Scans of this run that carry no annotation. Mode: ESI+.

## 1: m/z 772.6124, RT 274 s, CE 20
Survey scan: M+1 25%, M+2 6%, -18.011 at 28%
121.0974 2
149.1232 4
184.0753 28
233.2288 4
245.2259 5
246.2279 5
250.2523 6
251.2523 5
262.2072 2
262.2516 100
263.2153 3
263.2546 60
264.2614 7
280.2578 7
281.2674 6
310.3047 3
328.3274 4
329.3267 2
560.5216 3
561.5507 4
572.5360 16
572.5682 5
573.5397 46
574.5502 7
575.5201 2
575.5496 4
590.5479 13
590.5699 4
591.5518 34
592.5524 9
609.5515 2
752.5704 4
752.6170 6
753.6036 38
754.5771 4
754.6092 13

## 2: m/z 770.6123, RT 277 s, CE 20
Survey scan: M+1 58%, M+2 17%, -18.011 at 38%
109.0988 4
119.0871 3
121.1068 2
128.1124 2
184.0521 2
184.0737 36
191.1709 10
245.2239 9
250.2490 3
262.2523 100
263.2365 3
263.2519 8
263.2625 12
280.2646 13
310.2984 2
315.7549 2
328.3178 4
560.5347 2
572.5042 4
572.5355 14
572.5555 13
573.5447 28
574.4798 3
574.5466 11
575.5555 4
580.8452 2
590.5446 27
590.5660 11
591.5634 6
592.5322 3
752.6063 40
753.5555 2
753.6010 11
753.6473 3
754.6399 2

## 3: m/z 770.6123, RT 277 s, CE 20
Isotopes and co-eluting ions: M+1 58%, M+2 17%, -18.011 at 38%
136.1189 3
184.0600 23
184.0733 97
185.0828 4
189.1447 3
233.2306 11
245.2365 3
250.2447 5
262.2207 5
262.2499 100
263.2538 22
264.2424 3
280.2497 3
280.2683 9
281.2629 3
282.2903 3
328.3313 5
337.2711 2
340.3046 4
393.3208 4
398.3131 2
543.0014 3
561.5622 2
572.5349 33
573.5385 12
574.5237 4
574.5546 13
590.5333 18
590.5555 17
591.5498 8
591.5752 7
592.5379 3
593.5424 2
752.5842 36
753.6232 11
754.6061 3

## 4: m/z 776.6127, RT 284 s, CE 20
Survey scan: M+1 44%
184.0732 8
262.2530 8
280.2642 9
281.2424 3
298.2631 3
298.2798 9
299.2754 3
313.2768 6
314.2801 4
339.2859 9
339.3065 3
340.2827 4
340.3006 2
578.5155 8
646.6249 4
664.6214 100
665.6275 53
666.6209 18
666.6583 4
667.6342 2

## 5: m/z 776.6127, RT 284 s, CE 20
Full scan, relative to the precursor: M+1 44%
137.1321 3
184.0709 5
262.2455 4
280.2586 5
298.2679 6
298.2865 3
313.2519 2
340.2844 4
426.3980 2
578.5238 2
646.6130 3
647.6006 4
664.6240 100
665.6249 38
665.6583 6
666.6250 7
669.3284 2
776.6096 4

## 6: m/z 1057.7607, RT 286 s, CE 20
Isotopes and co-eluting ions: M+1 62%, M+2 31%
326.2499 29
327.2581 5
406.2163 13
407.2093 3
425.2259 2
599.5040 100
600.4741 8
600.5069 34
601.5135 7
1004.7062 30
1005.6922 7
1005.7220 18
1006.7221 10
1022.7045 8
1022.7561 5
1023.7065 6
1023.7665 7
1024.7161 5

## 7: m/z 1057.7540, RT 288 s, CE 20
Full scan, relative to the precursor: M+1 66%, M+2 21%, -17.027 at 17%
215.1746 3
326.2473 33
327.2539 7
370.2304 3
406.2157 11
407.2279 3
575.5115 6
599.5053 100
599.8034 7
600.5026 50
601.4969 3
601.5206 5
1004.6995 38
1005.7007 27
1006.6882 2
1008.9398 6
1022.7153 13
1022.7591 8
1023.7142 9
1023.7547 4
1024.6924 3

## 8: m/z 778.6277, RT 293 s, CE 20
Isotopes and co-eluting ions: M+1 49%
184.0776 7
264.2725 3
282.2759 11
282.2879 4
283.2820 3
300.2867 13
301.2864 3
426.3804 2
594.7091 2
648.6128 4
648.6450 3
666.6381 100
667.6437 58
668.6221 3
668.6527 8

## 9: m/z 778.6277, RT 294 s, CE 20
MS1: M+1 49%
184.0688 3
184.0786 3
264.2585 2
282.2762 8
283.2887 4
285.9956 2
300.2877 10
301.2946 2
649.6347 3
666.6364 100
667.6382 50
668.6418 9

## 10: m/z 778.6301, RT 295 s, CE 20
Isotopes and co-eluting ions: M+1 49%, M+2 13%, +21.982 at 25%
282.2675 3
282.2821 8
283.2878 2
300.2863 8
301.3068 2
458.0736 4
648.6136 7
649.6284 4
666.5443 4
666.6382 100
667.6433 44
668.6193 5
668.6490 9
758.5352 2

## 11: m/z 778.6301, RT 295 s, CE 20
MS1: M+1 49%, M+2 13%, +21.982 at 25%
184.0753 6
248.2371 3
262.2517 4
264.2727 3
265.2676 3
282.2832 12
300.2742 3
300.2890 8
426.3915 3
648.6234 4
666.6367 100
667.6390 55
668.6367 7
668.6647 3

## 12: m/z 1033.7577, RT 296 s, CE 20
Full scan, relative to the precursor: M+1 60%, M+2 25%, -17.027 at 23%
215.1809 4
326.2466 22
326.2608 9
327.2481 6
327.2635 3
406.2106 11
575.5007 100
576.5096 38
577.5094 6
604.9549 2
980.7138 33
980.7601 6
981.7145 23
982.7286 8
998.7165 4
999.7159 6
1000.7435 3

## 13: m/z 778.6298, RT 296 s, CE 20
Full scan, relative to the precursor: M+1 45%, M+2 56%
107.0895 6
135.1210 4
181.1660 3
184.0713 17
184.0834 3
233.2199 7
250.2543 4
262.2548 100
263.2495 7
263.2632 3
264.0264 24
264.2666 13
280.2518 3
280.2658 6
282.2733 12
282.2892 13
284.2570 11
300.2915 19
301.2860 4
323.2737 10
356.3575 6
588.5390 5
590.2593 4
600.5370 7
600.5780 45
601.5764 17
602.5812 12
603.6140 15
618.5640 4
618.5895 6
648.6085 7
666.6239 99
666.6492 92
667.6154 15
667.6534 51
668.6555 13

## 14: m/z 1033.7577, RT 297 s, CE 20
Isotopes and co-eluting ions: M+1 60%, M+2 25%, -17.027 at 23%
215.1803 3
326.2464 27
327.2497 7
406.2103 9
575.4996 100
576.5048 45
577.5043 9
980.7112 35
981.7100 33
982.6901 3
982.7391 3
998.7141 11
999.7237 8
1000.7328 2

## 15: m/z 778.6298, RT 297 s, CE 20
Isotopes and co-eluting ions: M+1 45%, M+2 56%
134.1080 2
149.1325 4
184.0631 3
184.0741 5
184.0837 2
189.1765 2
245.2193 4
250.2604 3
262.2520 100
263.2627 7
264.2730 2
280.2557 4
280.2693 2
282.2758 5
283.2812 5
300.2838 15
300.3029 7
338.3407 2
356.3521 4
405.6768 4
588.5378 4
600.5627 39
601.5630 12
601.5894 7
602.5640 5
602.5882 7
619.5638 4
630.6368 2
648.6252 7
666.6111 17
666.6489 38
667.6387 29
668.6381 4

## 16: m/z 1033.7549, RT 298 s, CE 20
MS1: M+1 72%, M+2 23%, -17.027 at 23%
215.1805 2
326.2486 24
327.2494 7
406.2120 12
407.2155 2
575.5009 100
576.5038 41
577.5068 6
980.7039 43
981.7053 26
982.7091 4
998.7158 11
999.7162 12
1000.7213 4

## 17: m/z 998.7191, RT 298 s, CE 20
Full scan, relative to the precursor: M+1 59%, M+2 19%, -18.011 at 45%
183.0968 2
239.2377 3
326.2464 22
327.2523 8
406.2178 7
573.4648 3
573.4984 5
574.4727 3
574.5013 2
575.5037 100
576.5069 53
577.4955 6
859.6150 2
980.6937 9
981.7136 11
982.7196 2
998.7148 9

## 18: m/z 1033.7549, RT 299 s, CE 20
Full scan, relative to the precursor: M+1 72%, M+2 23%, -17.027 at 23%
215.1815 2
326.2474 30
327.2512 5
406.2126 11
575.5009 100
576.5063 38
577.5087 6
980.7068 33
981.7147 24
982.7163 7
998.6995 6
998.7307 10
999.7219 11
1000.7363 4

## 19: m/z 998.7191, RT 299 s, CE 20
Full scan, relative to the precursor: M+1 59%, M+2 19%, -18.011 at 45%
326.2458 37
327.2529 3
406.2049 4
406.2256 4
407.2033 2
573.4723 5
574.4882 6
575.4994 100
576.4999 41
577.5206 6
980.6976 12
981.7081 5
982.6927 3
982.7499 3
998.7253 3

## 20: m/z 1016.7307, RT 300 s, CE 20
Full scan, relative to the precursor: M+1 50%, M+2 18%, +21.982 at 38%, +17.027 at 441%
133.1054 4
137.1325 2
239.2441 3
263.2404 3
326.2498 22
327.2507 7
406.2011 3
406.2175 11
407.2195 3
570.4473 3
574.5075 2
575.5003 100
576.5054 40
577.5048 10
577.5380 3
968.6477 2
980.7119 24
981.7050 18
982.6877 11
998.7083 10
998.7463 5
999.6765 2
999.7304 7
1000.7701 2

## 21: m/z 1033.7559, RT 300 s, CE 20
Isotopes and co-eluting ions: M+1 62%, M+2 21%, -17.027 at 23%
215.1815 3
326.2495 27
327.2520 7
406.2115 10
575.5018 100
576.5063 39
577.5023 6
980.7080 38
981.7108 24
982.7153 6
998.7209 14
999.7109 7
1000.7204 2

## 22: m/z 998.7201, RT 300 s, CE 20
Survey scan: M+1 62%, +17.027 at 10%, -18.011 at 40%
326.2502 22
327.2327 4
327.2491 3
327.2619 2
406.2187 8
573.4684 2
573.4978 5
574.4964 3
575.4143 4
575.5045 100
576.5110 41
577.5101 3
968.6777 2
978.6876 2
980.7121 15
981.7405 2
982.6935 2
998.7226 5

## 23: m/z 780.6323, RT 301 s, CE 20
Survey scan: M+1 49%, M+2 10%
109.1040 4
123.1226 2
155.0297 2
175.1487 3
184.0750 100
233.2339 5
245.2348 6
250.2468 6
250.2671 3
261.2448 6
262.2448 43
262.2587 54
263.2535 22
264.2673 3
280.2639 11
338.3059 2
338.3510 2
356.3495 3
394.3544 2
396.3459 2
537.1803 3
553.8567 2
600.5740 17
600.5964 5
601.5500 7
601.5764 14
602.5754 8
603.6122 3
618.5738 2
619.5801 4
620.5934 3
667.6292 3
668.6282 6
780.6340 60

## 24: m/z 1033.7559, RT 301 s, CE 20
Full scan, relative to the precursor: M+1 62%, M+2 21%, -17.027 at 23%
215.1819 3
326.2466 30
327.2509 6
406.2206 7
407.2156 2
425.2204 3
575.5009 100
576.5070 43
577.5089 6
980.7143 41
981.7192 33
982.7042 8
998.7136 10
998.7516 5
999.7234 10
999.8365 2
1000.7190 2

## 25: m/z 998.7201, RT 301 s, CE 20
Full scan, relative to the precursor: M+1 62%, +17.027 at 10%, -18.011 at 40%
123.1206 2
239.2301 3
326.2512 26
327.2447 4
327.2571 2
406.2159 3
573.4723 7
573.4974 3
574.4988 3
575.5030 100
576.5074 33
577.5045 9
964.6698 2
980.6964 8
980.7526 3
981.7183 3

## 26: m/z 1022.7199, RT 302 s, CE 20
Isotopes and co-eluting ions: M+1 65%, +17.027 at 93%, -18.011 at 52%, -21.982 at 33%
135.1154 4
163.1523 5
177.1699 3
233.1917 2
263.2407 4
326.2333 16
326.2516 40
327.2452 9
328.2444 3
406.1971 5
406.2204 15
407.2151 5
571.4293 4
597.4857 4
598.4960 3
599.4211 5
599.4744 19
599.5049 100
600.3103 2
600.5113 36
601.5098 13
601.5313 7
601.6433 3
816.5781 2
842.5615 4
992.7030 15
993.6962 6
993.7419 4
994.7049 3
1003.6970 7
1004.6690 6
1004.7184 15
1005.7228 12
1006.6888 2
1006.7354 2

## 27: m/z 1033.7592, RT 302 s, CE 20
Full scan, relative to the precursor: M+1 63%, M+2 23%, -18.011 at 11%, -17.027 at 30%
215.1770 3
263.2402 2
319.8308 3
326.2498 34
327.2555 6
328.2514 4
406.1796 3
406.2135 12
407.2119 2
575.5023 100
576.5101 48
577.4960 4
577.5266 2
980.7064 25
981.7106 23
981.7514 6
982.6771 4
982.7158 3
998.6602 3
998.7222 16
999.6944 3
999.7322 4
1000.7543 2

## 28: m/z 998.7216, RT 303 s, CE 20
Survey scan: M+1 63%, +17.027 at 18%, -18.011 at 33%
123.1155 3
239.2444 3
326.2473 23
326.2589 9
406.2177 6
548.9714 2
573.4705 6
575.5044 100
576.5060 36
577.4892 3
577.5217 8
778.5491 2
978.7123 2
980.6530 3
980.7049 13
981.7230 6
998.7208 7

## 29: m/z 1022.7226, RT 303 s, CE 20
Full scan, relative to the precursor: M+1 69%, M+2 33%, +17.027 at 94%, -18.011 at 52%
142.0265 3
163.1475 4
165.1389 3
177.1721 3
233.1936 3
326.2202 5
326.2502 34
327.2516 12
337.2762 12
352.2380 2
382.4328 10
394.2128 3
406.2039 7
406.2221 4
563.5112 3
576.3483 2
597.4797 3
597.5092 3
598.4850 8
599.4300 3
599.5010 100
600.5029 48
601.5070 11
601.5400 4
790.5429 3
802.5356 6
992.7050 24
993.6957 9
993.7285 5
1002.6454 3
1003.7018 6
1004.6925 16
1004.7313 22
1005.7037 16
1006.6937 5
1022.7249 6

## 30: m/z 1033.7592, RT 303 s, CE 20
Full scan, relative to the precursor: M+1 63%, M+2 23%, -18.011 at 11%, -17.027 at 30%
153.1246 2
215.1664 6
215.1781 12
326.2446 39
327.2519 7
332.2944 2
383.3341 2
406.2047 8
406.2283 3
575.4518 4
575.5015 100
576.5063 53
577.5078 9
792.5326 2
980.7179 26
981.6871 8
981.7228 17
982.7111 7
998.7334 12
999.7416 8

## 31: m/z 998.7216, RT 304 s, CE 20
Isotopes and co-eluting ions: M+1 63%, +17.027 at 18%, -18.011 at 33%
326.2461 14
337.2715 3
406.2252 2
407.2155 2
573.4766 6
574.5358 5
575.5045 100
576.5057 28
577.5197 5
980.7051 3
981.7123 4

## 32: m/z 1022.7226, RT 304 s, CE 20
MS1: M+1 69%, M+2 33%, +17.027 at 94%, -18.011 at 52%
163.1512 4
177.1674 3
178.1755 2
215.1650 2
215.1769 2
215.1899 4
230.0628 2
326.2495 51
327.2549 5
345.8965 2
406.2174 15
407.2218 4
448.2370 2
597.4695 3
597.5007 5
598.4726 2
599.5024 100
600.5005 44
601.4942 20
601.5188 12
601.5527 3
802.5643 4
827.2642 3
828.5491 4
992.6750 5
992.7117 7
993.7327 6
994.7131 3
1002.7053 2
1003.6374 6
1004.7048 40
1004.7807 2
1005.7041 17
1006.7118 6
1022.7268 6

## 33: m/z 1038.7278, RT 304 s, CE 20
163.1472 7
173.1196 6
189.1642 4
215.1727 7
215.1866 15
216.1818 5
233.1874 4
326.2376 12
326.2559 45
406.1957 21
406.2225 20
407.2093 12
446.2069 15
464.2136 40
490.3125 17
597.4713 55
597.5116 13
598.4828 5
598.5090 4
599.5035 100
599.7019 6
600.5016 27
816.5167 8
992.7068 14
993.7180 7
1002.6238 7
1002.6938 51
1003.6950 60
1004.6821 31
1004.7136 55
1005.6895 13
1005.7291 16
1007.2270 5
1021.6836 9
1022.0594 13
1022.7066 4

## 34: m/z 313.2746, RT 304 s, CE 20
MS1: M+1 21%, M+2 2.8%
103.0733 33
103.0830 75
109.0979 67
109.1076 100
111.1057 32
115.0527 40
133.0414 33
145.1246 45
151.1510 30
173.1582 58
239.2434 50
249.0018 35
257.1263 40
257.2573 32

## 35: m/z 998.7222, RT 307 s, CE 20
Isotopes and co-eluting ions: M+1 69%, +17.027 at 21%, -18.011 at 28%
326.2501 27
327.2550 4
337.2501 2
559.4669 3
575.4424 2
575.5031 100
576.4868 12
576.5070 34
577.4880 2
577.5168 6
980.7092 3

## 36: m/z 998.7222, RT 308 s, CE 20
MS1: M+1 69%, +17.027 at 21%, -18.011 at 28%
239.2379 3
326.2488 27
327.2507 4
406.2201 6
573.4967 3
574.4902 2
575.5014 100
576.5067 44
577.5143 6
577.5394 3
964.6781 3
980.6765 3
980.7261 3
981.7156 4

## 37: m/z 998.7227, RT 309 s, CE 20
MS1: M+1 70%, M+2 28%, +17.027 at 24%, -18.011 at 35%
239.2364 2
326.2503 25
327.2458 8
327.2622 6
406.2005 3
406.2238 4
575.5059 100
576.4918 21
576.5268 13
577.5078 9
980.6987 4
981.7036 4
981.7512 4
982.7447 4

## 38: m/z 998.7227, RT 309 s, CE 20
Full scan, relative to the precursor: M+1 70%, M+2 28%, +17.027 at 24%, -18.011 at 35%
326.2505 36
327.2547 5
328.2396 4
406.2130 8
574.4891 4
575.4850 36
575.5074 100
576.4957 27
576.5186 25
577.5038 6
577.5442 2
968.7386 2
980.6835 7
981.6884 3
998.7139 8

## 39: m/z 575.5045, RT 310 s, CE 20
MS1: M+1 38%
107.0281 5
109.0968 49
109.1040 44
119.0885 6
122.1076 6
123.1191 12
125.1358 5
129.9200 5
137.1307 10
139.1622 5
147.1211 17
163.1534 10
175.1492 13
203.1857 9
263.2434 6
264.2404 10
285.1231 7
313.2823 5
321.2320 7
565.4655 5
575.5129 100

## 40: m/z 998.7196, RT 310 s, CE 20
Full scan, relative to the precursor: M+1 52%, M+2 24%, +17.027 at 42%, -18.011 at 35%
177.1649 4
215.1841 2
234.1820 3
263.2383 2
326.2493 44
327.2531 16
327.2662 5
406.2180 11
407.2120 3
424.2267 4
547.4810 3
573.4904 7
575.5049 100
576.5084 51
577.5103 8
602.5399 2
968.6813 2
969.7123 2
980.6912 8
981.7066 7
982.7444 3

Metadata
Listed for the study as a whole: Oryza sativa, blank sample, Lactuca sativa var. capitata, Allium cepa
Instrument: Waters Xevo G2 Q-Tof
Sample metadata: organism: Zingiber officinale; tissue: rhizome
Project: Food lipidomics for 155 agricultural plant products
